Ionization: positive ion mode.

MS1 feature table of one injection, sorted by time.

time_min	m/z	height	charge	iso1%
7.05	579.149	8.6e1	-	-
7.05	154.965	7.3e1	-	-
7.06	882.375	4.9e1	1	44
7.08	140.993	8.1e1	-	-
7.09	186.975	7.4e1	-	-
7.15	141.956	7.2e1	-	-
7.15	142.989	4.6e1	-	-
7.18	112.014	1.6e2	-	-
7.19	111.518	6.2e1	-	-
7.21	209.114	6.5e1	-	-
7.23	140.993	8.2e1	-	-
7.31	140.989	8.4e1	-	-
7.31	226.175	5.5e1	-	-
7.32	435.110	1.1e2	1	27
7.32	322.984	9.3e1	1	11
7.32	364.012	5.7e1	-	-
7.40	154.965	6.8e1	-	-
7.44	186.977	7.6e1	-	-
7.44	139.986	7.0e1	-	-
7.49	178.988	5.9e1	-	-
7.51	182.960	6.7e1	1	16
7.51	390.971	6.0e1	1	19
7.51	286.952	5.4e1	-	-
7.52	284.959	5.4e1	-	-
7.56	879.330	6.3e1	-	-
7.59	846.323	1.2e2	1	72
7.59	186.976	7.0e1	-	-
7.61	227.124	6.7e1	1	12
7.62	138.979	1.1e2	-	-
7.64	154.965	7.1e1	-	-
7.71	182.962	6.0e1	-	-
7.75	140.993	8.2e1	-	-
7.76	562.140	5.0e1	-	-
7.80	141.958	5.6e1	-	-
7.83	815.306	4.2e1	-	-
7.84	113.964	5.9e1	-	-
7.85	186.976	7.1e1	-	-
7.92	138.978	1.3e2	-	-
7.96	140.992	7.4e1	-	-
7.97	141.954	4.7e1	-	-
7.97	142.989	4.6e1	-	-
7.97	137.963	7.0e1	-	-
7.98	465.670	5.3e1	-	-
7.99	141.959	5.3e1	-	-
8.00	317.043	9.3e1	-	-
8.00	432.000	5.4e1	-	-
8.00	291.189	4.5e1	-	-
8.02	140.996	6.5e1	-	-
8.02	519.106	4.6e1	-	-
8.03	335.055	1.1e2	1	15
8.03	623.275	6.1e1	-	-
8.03	487.175	4.8e1	-	-
8.03	231.045	4.6e1	-	-
8.04	482.213	9.0e1	-	-
8.04	186.980	7.0e1	-	-
8.04	149.022	5.0e1	-	-
8.05	447.177	5.6e1	-	-
8.05	524.112	4.1e1	-	-
8.13	182.960	7.5e1	-	-
8.15	186.977	7.2e1	-	-
8.15	443.261	4.2e1	-	-
8.16	137.963	6.6e1	-	-
8.16	349.232	5.6e1	-	-
8.19	142.984	4.2e1	-	-
8.22	178.991	4.5e1	-	-
8.23	481.221	5.1e1	-	-
8.24	466.171	5.5e1	-	-
8.29	236.091	1.1e2	-	-
8.29	465.675	9.1e1	-	-
8.30	235.096	1.5e2	-	-
8.30	256.074	5.5e1	-	-
8.30	339.996	5.2e1	1	24
8.31	341.990	5.8e1	-	-
8.31	466.170	4.4e1	-	-
8.32	336.019	7.5e1	-	-
8.32	466.177	4.8e1	2	40
8.33	339.990	6.6e1	-	-
8.35	184.983	1.4e2	-	-
8.36	281.170	4.9e1	-	-
8.39	178.991	4.9e1	-	-
8.43	145.953	9.2e1	-	-
8.43	141.955	5.0e1	-	-
8.45	186.979	8.0e1	-	-
8.50	182.958	6.9e1	-	-
8.51	186.975	7.4e1	-	-
8.51	141.959	4.9e1	-	-
8.54	140.993	8.9e1	-	-
8.54	178.988	4.9e1	-	-
8.56	154.965	6.8e1	-	-
8.57	243.879	4.4e1	1	28
8.59	221.172	5.0e1	-	-
8.61	149.022	4.4e1	-	-
8.61	236.162	4.1e1	-	-
8.62	220.166	1.4e2	-	-
8.68	288.281	4.5e1	-	-
8.70	182.957	5.8e1	-	-
8.70	243.881	4.1e1	-	-
8.73	178.986	4.9e1	-	-
8.73	142.987	4.3e1	-	-
8.75	113.963	5.3e1	-	-
8.77	147.932	1.0e2	-	-
8.85	635.242	4.5e1	1	39
8.87	140.993	9.7e1	-	-
8.88	111.518	7.1e1	-	-
8.89	140.951	9.0e1	-	-
8.89	178.989	4.7e1	-	-
8.90	141.955	4.9e1	-	-
8.90	133.974	4.7e1	-	-
8.94	149.931	9.6e1	-	-
8.95	243.881	4.5e1	-	-
8.95	142.989	4.1e1	-	-
8.96	125.964	5.9e1	-	-
8.96	186.975	7.6e1	-	-
9.01	177.052	1.4e2	-	-
9.01	139.986	8.4e1	-	-
9.04	186.979	6.9e1	1	18
9.07	481.663	7.2e1	2	57
9.07	141.959	4.8e1	-	-
9.10	277.174	4.4e1	-	-
9.11	149.022	1.1e2	-	-
9.12	140.990	8.5e1	-	-
9.14	142.986	4.4e1	-	-
9.20	277.175	4.3e1	-	-
9.22	289.290	5.5e1	-	-
9.29	243.882	5.9e1	-	-
9.29	101.070	4.4e1	-	-
9.35	147.934	8.9e1	-	-
9.36	133.975	4.7e1	-	-
9.45	243.878	5.4e1	-	-
9.47	114.958	4.1e1	-	-
9.50	140.991	9.6e1	-	-
9.50	316.277	5.9e1	-	-
9.50	655.267	4.9e1	-	-
9.54	141.958	4.5e1	-	-
9.56	137.963	5.7e1	-	-
9.57	101.008	8.2e1	-	-
9.57	655.277	4.5e1	-	-
9.58	186.977	7.9e1	-	-
9.63	149.021	5.4e1	-	-
9.66	137.964	4.9e1	-	-
9.67	141.956	4.1e1	-	-
9.67	465.167	7.4e1	2	44
9.68	623.269	6.8e1	-	-
9.68	182.963	6.5e1	-	-
9.70	139.986	6.6e1	-	-
9.70	140.949	6.1e1	-	-
9.71	928.344	8.4e1	1	60
9.72	138.977	1.3e2	-	-
9.72	464.664	1.2e2	1	32
9.72	243.878	6.4e1	-	-
9.72	622.268	1.6e2	-	-
9.73	158.960	4.3e1	-	-
9.74	140.951	6.6e1	-	-
9.74	111.517	5.4e1	-	-
9.82	141.982	4.1e1	-	-
9.83	101.070	4.6e1	-	-
9.84	140.996	7.0e1	-	-
9.84	111.519	5.9e1	-	-
9.84	243.878	5.4e1	-	-
9.86	186.978	6.2e1	-	-
9.86	113.963	4.5e1	-	-
9.87	209.186	1.7e2	-	-
9.87	154.965	5.5e1	-	-
9.87	137.963	4.9e1	-	-
9.88	318.294	1.0e2	-	-
9.89	325.230	6.4e1	-	-
9.89	125.963	4.5e1	-	-
9.92	415.207	4.3e1	-	-
9.93	178.033	4.7e1	-	-
9.97	140.954	8.0e1	-	-
9.97	141.960	4.3e1	-	-
9.98	140.993	8.1e1	-	-
9.98	111.517	4.8e1	-	-
10.00	111.117	6.4e1	-	-
10.00	753.265	4.4e1	-	-
10.01	191.176	1.1e2	-	-
10.01	135.115	7.4e1	-	-
10.02	158.958	4.1e1	-	-
10.03	367.136	5.8e1	-	-
10.03	346.292	5.2e1	-	-
10.04	337.228	1.5e2	1	26
10.05	1045.548	4.5e1	-	-
10.06	1041.045	4.2e1	2	102
10.07	346.288	7.0e1	1	22
10.08	1041.300	5.3e1	2	70
10.08	928.349	5.1e1	1	80
10.09	178.037	4.9e1	-	-
10.09	254.215	4.4e1	-	-
10.10	149.020	5.3e1	-	-
10.11	140.994	7.0e1	-	-
10.11	353.203	6.8e1	-	-
10.11	140.951	6.2e1	-	-
10.13	346.285	4.9e1	-	-
10.13	623.265	4.6e1	-	-
10.14	297.240	4.5e1	-	-
10.14	753.275	4.5e1	-	-
10.14	141.958	4.1e1	-	-
10.19	381.254	9.1e1	-	-
10.22	1045.044	5.2e1	1	41
10.22	149.021	5.0e1	-	-
10.22	928.350	4.5e1	-	-
10.23	140.990	8.9e1	-	-
10.24	253.211	1.8e2	-	-
10.26	622.265	1.2e2	1	40
10.27	346.290	5.0e1	-	-
10.34	293.205	8.5e1	-	-
10.34	186.976	6.2e1	-	-
10.34	142.987	4.8e1	-	-
10.37	140.949	4.8e1	-	-
10.38	622.271	8.9e1	-	-
10.38	381.251	7.2e1	1	42
10.38	316.317	6.0e1	-	-
10.38	476.273	6.5e1	-	-
10.42	623.274	4.7e1	-	-
10.43	518.317	1.3e2	1	35
10.43	177.052	6.9e1	-	-
10.43	753.269	4.1e1	1	55
10.45	140.993	7.6e1	-	-
10.48	177.050	6.2e1	-	-
10.49	243.879	7.4e1	-	-
10.51	139.986	6.7e1	-	-
10.54	140.987	1.0e2	-	-
10.54	622.271	7.3e1	-	-
10.55	476.272	4.9e1	-	-
10.56	293.206	6.8e1	1	24
10.56	133.974	4.7e1	-	-
10.57	140.951	5.9e1	-	-
10.57	316.312	4.7e1	-	-
10.58	186.977	6.8e1	-	-
10.60	147.932	1.1e2	-	-
10.61	149.021	5.2e1	-	-
10.65	140.992	7.9e1	-	-
10.66	518.312	8.3e1	-	-
10.72	101.506	1.0e2	-	-
10.73	349.121	4.1e1	-	-
10.81	408.258	5.0e1	-	-
10.82	177.052	6.7e1	-	-
10.82	672.272	4.4e1	-	-
10.83	111.518	6.2e1	-	-
10.84	139.988	7.2e1	-	-
10.85	518.318	6.5e1	-	-
10.86	518.312	6.0e1	-	-
10.90	518.312	6.0e1	-	-
10.90	245.875	4.2e1	-	-
10.91	478.285	4.1e1	-	-
10.93	408.264	5.7e1	-	-
10.96	520.330	7.2e1	-	-
10.98	133.974	4.4e1	-	-
10.99	674.279	5.4e1	-	-
11.01	457.671	8.6e1	2	36
11.01	689.281	4.3e1	-	-
11.03	137.962	4.2e1	-	-
11.04	353.261	4.5e1	-	-
11.05	140.948	4.4e1	-	-
11.06	397.376	5.3e1	-	-
11.07	673.283	1.1e2	1	39
11.09	705.291	5.6e1	-	-
11.10	140.992	7.0e1	-	-
11.11	457.172	1.4e2	-	-
11.11	245.875	4.8e1	-	-
11.14	140.950	5.1e1	-	-
11.14	689.384	4.2e1	-	-
11.15	478.284	9.2e1	-	-
11.15	133.976	4.4e1	-	-
11.22	520.332	1.4e2	-	-
11.23	408.258	6.7e1	-	-
11.24	177.054	6.1e1	-	-
11.24	529.344	4.2e1	-	-
11.26	154.965	5.3e1	-	-
11.26	689.375	5.2e1	-	-
11.26	133.974	4.2e1	-	-
11.26	177.051	6.8e1	-	-
11.27	140.994	6.9e1	-	-
11.27	407.248	5.4e1	-	-
11.29	186.980	6.9e1	-	-
11.29	391.269	4.4e1	-	-
11.30	408.253	6.1e1	-	-
11.31	674.281	4.8e1	-	-
11.31	243.880	9.6e1	-	-
11.31	397.372	6.4e1	-	-
11.33	186.977	6.6e1	-	-
11.33	140.949	5.5e1	-	-
11.33	701.302	4.6e1	-	-
11.36	599.401	5.6e1	-	-
11.36	529.339	4.2e1	-	-
11.37	457.172	1.2e2	1	22
11.38	245.876	5.5e1	-	-
11.39	382.147	4.4e1	-	-
11.40	527.324	4.8e1	-	-
11.42	674.290	4.1e1	-	-
11.42	140.990	9.4e1	-	-
11.43	672.301	6.4e1	-	-
11.43	599.393	5.8e1	-	-
11.43	689.382	4.2e1	-	-
11.48	673.290	7.7e1	-	-
11.50	529.347	4.7e1	-	-
11.50	689.369	4.1e1	-	-
11.53	245.877	4.7e1	-	-
11.53	583.401	4.2e1	-	-
11.53	397.375	8.0e1	-	-
11.56	489.255	7.2e1	1	17
11.60	184.983	1.5e2	-	-
11.61	149.022	5.6e1	-	-
11.62	649.400	4.2e1	-	-
11.64	101.070	6.6e1	-	-
11.64	599.406	5.9e1	-	-
11.64	245.872	5.0e1	-	-
11.67	186.975	6.0e1	-	-
11.68	147.931	1.0e2	-	-
11.68	545.340	4.2e1	-	-
11.69	245.876	5.0e1	-	-
11.70	489.249	6.2e1	-	-
11.70	133.973	4.6e1	-	-
11.74	701.304	5.5e1	-	-
11.75	583.405	6.2e1	1	39
11.76	100.010	1.3e2	-	-
11.77	140.990	9.2e1	-	-
11.79	655.269	5.2e1	-	-
11.79	149.024	4.7e1	-	-
11.79	245.873	4.2e1	-	-
11.80	140.951	6.1e1	-	-
11.80	154.965	5.3e1	-	-
11.81	583.405	5.3e1	-	-
11.82	454.283	9.3e1	1	29
11.83	639.271	4.6e1	-	-
11.85	705.271	4.9e1	1	26
11.86	140.984	1.0e2	-	-
11.86	687.289	4.1e1	-	-
11.86	186.977	6.1e1	-	-
11.87	149.930	9.1e1	-	-
11.88	599.421	1.0e2	1	49
11.89	427.199	1.0e2	2	63
11.90	496.331	1.7e2	-	-
11.90	701.284	4.3e1	1	67
11.91	277.174	7.5e1	-	-
11.92	703.294	5.0e1	1	62
11.93	428.200	5.2e1	1	45
11.93	503.323	4.2e1	-	-
11.94	501.344	5.4e1	-	-
11.97	614.402	5.7e1	-	-
11.97	687.279	4.8e1	-	-
11.98	703.279	6.2e1	1	48
11.99	489.243	5.0e1	-	-
12.00	690.273	7.0e1	1	40
12.00	515.331	4.4e1	-	-
12.01	142.986	4.8e1	-	-
12.02	657.279	4.7e1	-	-
12.02	497.325	4.4e1	-	-
12.02	469.266	4.3e1	-	-
12.03	674.279	8.7e1	-	-
12.03	149.019	4.3e1	-	-
12.05	849.440	4.4e1	-	-
12.06	617.421	4.6e1	-	-
12.07	775.441	6.9e1	-	-
12.08	140.951	4.6e1	-	-
12.08	629.399	4.9e1	-	-
12.08	728.278	4.7e1	-	-
12.09	475.297	4.4e1	1	42
12.10	719.263	7.0e1	-	-
12.11	182.959	9.4e1	-	-
12.12	522.239	9.3e1	-	-
12.12	139.986	7.2e1	-	-
12.12	615.405	6.1e1	-	-
12.13	757.435	4.6e1	-	-
12.13	177.052	7.7e1	-	-
12.13	642.225	6.7e1	-	-
12.13	643.239	4.5e1	-	-
12.14	691.213	1.7e2	1	49
12.14	149.932	8.8e1	-	-
12.14	409.268	7.6e1	-	-
12.14	685.243	6.7e1	-	-
12.14	523.242	6.1e1	-	-
12.14	425.188	4.8e1	1	46
12.14	522.748	4.8e1	-	-
12.15	707.220	1.3e2	1	62
12.15	669.252	1.2e2	1	46
12.15	703.250	1.1e2	-	-
12.15	599.414	1.1e2	-	-
12.15	723.228	9.5e1	-	-
12.15	653.251	6.4e1	-	-
12.15	720.235	4.4e1	-	-
12.15	681.254	4.3e1	-	-
12.16	721.223	1.5e2	-	-
12.16	709.230	7.7e1	1	57
12.16	739.214	6.0e1	-	-
12.16	383.250	5.9e1	1	29
12.16	702.244	5.6e1	-	-
12.16	725.213	4.6e1	-	-
12.17	690.241	1.4e2	-	-
12.17	687.250	1.2e2	1	52
12.17	719.245	8.2e1	-	-
12.17	693.220	6.2e1	-	-
12.17	849.438	5.4e1	-	-
12.17	277.173	5.3e1	-	-
12.17	427.698	4.3e1	-	-
12.18	660.221	1.1e2	-	-
12.18	722.215	7.7e1	-	-
12.18	277.176	5.9e1	-	-
12.18	844.491	5.0e1	-	-
12.18	699.258	4.6e1	-	-
